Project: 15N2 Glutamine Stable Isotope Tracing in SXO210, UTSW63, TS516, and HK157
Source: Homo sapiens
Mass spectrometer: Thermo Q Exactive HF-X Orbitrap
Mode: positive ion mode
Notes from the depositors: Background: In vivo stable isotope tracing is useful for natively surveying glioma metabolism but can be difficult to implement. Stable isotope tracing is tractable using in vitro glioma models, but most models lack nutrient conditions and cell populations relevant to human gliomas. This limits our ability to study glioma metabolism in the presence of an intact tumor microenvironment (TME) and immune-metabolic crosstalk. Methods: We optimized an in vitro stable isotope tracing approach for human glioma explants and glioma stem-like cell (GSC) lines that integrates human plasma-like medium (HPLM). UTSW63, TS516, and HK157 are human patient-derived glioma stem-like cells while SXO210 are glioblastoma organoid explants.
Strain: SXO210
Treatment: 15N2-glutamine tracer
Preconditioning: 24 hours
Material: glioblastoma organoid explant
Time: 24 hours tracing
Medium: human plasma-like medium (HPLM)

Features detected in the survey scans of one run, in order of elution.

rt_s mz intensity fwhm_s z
364 248.058 1.0e5 19 -
364 87.092 1.0e5 19 -
364 128.070 9.0e4 22 -
364 207.017 5.8e4 8 -
364 141.102 3.5e4 13 -
364 213.093 3.0e4 14 -
365 104.107 7.7e5 9 -
365 278.195 8.0e4 11 -
366 197.000 3.9e4 18 -
366 228.231 3.8e4 27 -
366 210.133 3.5e4 11 -
366 235.079 3.3e4 5 -
366 139.123 3.2e4 7 -
367 165.050 3.9e5 5 -
368 158.154 7.8e5 16 -
368 190.107 4.3e4 12 -
370 248.185 1.1e5 12 -
370 183.024 3.5e4 8 -
372 112.050 9.8e4 9 -
373 244.092 4.3e4 9 -
373 266.074 3.1e4 7 -
374 154.005 1.4e5 41 -
377 188.070 9.3e4 12 -
378 79.990 5.0e5 48 -
378 158.153 2.4e5 8 -
378 205.096 2.0e5 9 1
378 111.039 8.1e4 16 -
378 71.060 8.0e4 22 -
378 198.160 6.5e4 14 -
378 185.092 4.6e4 26 -
378 146.018 4.4e4 11 -
378 80.948 4.3e4 31 -
378 163.003 4.0e4 18 -
378 271.142 3.2e4 18 -
378 314.145 3.1e4 15 -
379 150.058 8.2e4 8 -
379 85.076 6.9e4 42 -
379 206.139 4.0e4 15 -
380 136.940 4.3e4 11 -
381 122.081 3.1e5 14 -
